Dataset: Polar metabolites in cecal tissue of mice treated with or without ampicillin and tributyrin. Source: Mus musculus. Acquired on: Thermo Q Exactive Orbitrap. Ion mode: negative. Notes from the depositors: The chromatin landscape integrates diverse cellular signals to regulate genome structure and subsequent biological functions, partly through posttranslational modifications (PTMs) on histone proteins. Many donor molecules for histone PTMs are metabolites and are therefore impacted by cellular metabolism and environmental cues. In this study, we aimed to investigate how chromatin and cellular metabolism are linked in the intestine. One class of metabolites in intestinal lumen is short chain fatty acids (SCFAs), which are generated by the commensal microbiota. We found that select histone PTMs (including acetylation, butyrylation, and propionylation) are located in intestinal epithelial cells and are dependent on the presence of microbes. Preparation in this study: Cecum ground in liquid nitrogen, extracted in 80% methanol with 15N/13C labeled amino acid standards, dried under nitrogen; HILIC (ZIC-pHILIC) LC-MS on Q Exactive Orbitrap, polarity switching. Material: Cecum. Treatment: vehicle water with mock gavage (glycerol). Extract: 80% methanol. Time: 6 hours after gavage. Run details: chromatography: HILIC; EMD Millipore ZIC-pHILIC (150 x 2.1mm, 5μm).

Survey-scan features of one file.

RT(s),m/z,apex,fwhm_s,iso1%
614,89.024,5.2e7,29,3
629,199.038,5.1e5,17,-
631,148.044,5.2e5,15,13
631,154.058,4.7e5,15,-
641,151.026,9.2e6,21,5
655,256.086,3.2e5,200,-
666,194.103,1.0e6,10,7
666,152.002,5.5e5,21,4
666,116.072,5.4e5,17,5
666,114.056,4.4e5,15,6
668,128.010,5.7e6,60,-
688,103.040,3.9e5,47,5
693,128.035,6.8e6,16,6
705,158.978,1.6e6,27,3
707,174.956,4.8e5,25,4
707,146.046,4.6e5,16,6
711,157.037,4.3e5,23,5
717,189.040,6.3e5,14,8
719,124.991,4.3e6,14,2
727,108.996,3.3e5,31,5
734,181.072,3.4e5,28,9
736,137.036,5.8e5,22,7
748,112.986,1.3e6,106,2
768,187.097,7.1e5,16,10
774,106.041,5.1e5,15,6
774,105.019,3.4e5,17,4
783,302.101,3.6e6,17,10
783,242.080,1.2e6,17,8
791,88.040,1.1e7,17,3
791,130.062,3.9e6,17,4
793,283.113,4.0e5,17,10
795,139.985,6.9e5,19,3
799,198.050,3.8e5,27,5
800,129.019,8.7e5,79,-
800,173.009,4.1e5,62,-
802,287.052,3.7e5,14,11
806,118.051,3.6e6,16,4
806,163.025,1.8e6,19,6
806,103.004,1.0e6,19,3
806,123.061,7.1e5,16,-
816,135.030,6.8e6,18,4
816,80.917,8.9e5,19,-
816,78.919,8.8e5,19,-
816,245.043,4.5e5,14,7
820,154.062,6.0e5,25,-
820,163.073,4.6e5,25,-
826,106.041,5.5e5,19,7
828,167.021,8.4e6,16,6
828,96.970,3.2e6,21,1
828,335.049,6.6e5,12,11
828,92.928,3.4e5,14,-
830,208.935,8.1e5,18,-
830,197.808,6.0e5,12,-
830,195.811,4.1e5,12,-
830,210.932,3.1e5,18,-
832,226.996,1.0e6,19,8
833,145.014,1.1e6,25,5
833,292.036,7.9e5,10,7
833,271.004,4.1e5,10,-
834,466.124,5.7e5,10,16
835,121.030,4.8e5,25,7
837,165.019,1.8e6,27,9
843,749.081,4.7e5,23,21
843,624.066,3.8e5,23,-
845,499.052,6.4e5,25,-
845,874.096,4.3e5,21,31
847,124.007,6.5e7,19,2
847,249.022,2.3e6,23,4
847,79.957,8.8e5,19,-
847,125.007,5.0e5,19,-
849,145.062,4.4e6,17,5
855,195.051,1.1e6,15,7
855,507.089,3.9e5,15,19
860,271.004,4.4e5,12,4
862,165.040,3.1e5,16,6
864,106.041,7.2e5,12,5
868,128.010,1.1e6,23,3
868,131.046,7.8e5,14,5
874,132.868,3.9e5,8,-
878,106.041,5.6e5,6,-
882,214.049,2.6e6,16,6
882,662.102,1.5e6,16,24
882,540.054,1.4e6,16,18
882,664.118,4.5e5,14,24
884,104.035,9.7e5,20,3
886,561.112,5.4e5,12,17
888,346.056,1.8e6,16,10
888,174.088,4.8e5,16,7
888,693.119,4.5e5,12,27
890,174.017,5.8e5,20,-
894,175.025,4.1e6,16,7
901,306.076,2.2e6,18,12
903,106.041,6.7e5,12,5
905,128.010,8.1e5,29,-
909,228.064,1.1e6,17,7
909,168.043,7.5e5,19,5
911,78.959,3.8e5,17,-
917,102.056,1.4e6,15,5
919,146.046,4.1e7,15,5
919,128.035,3.2e6,19,5
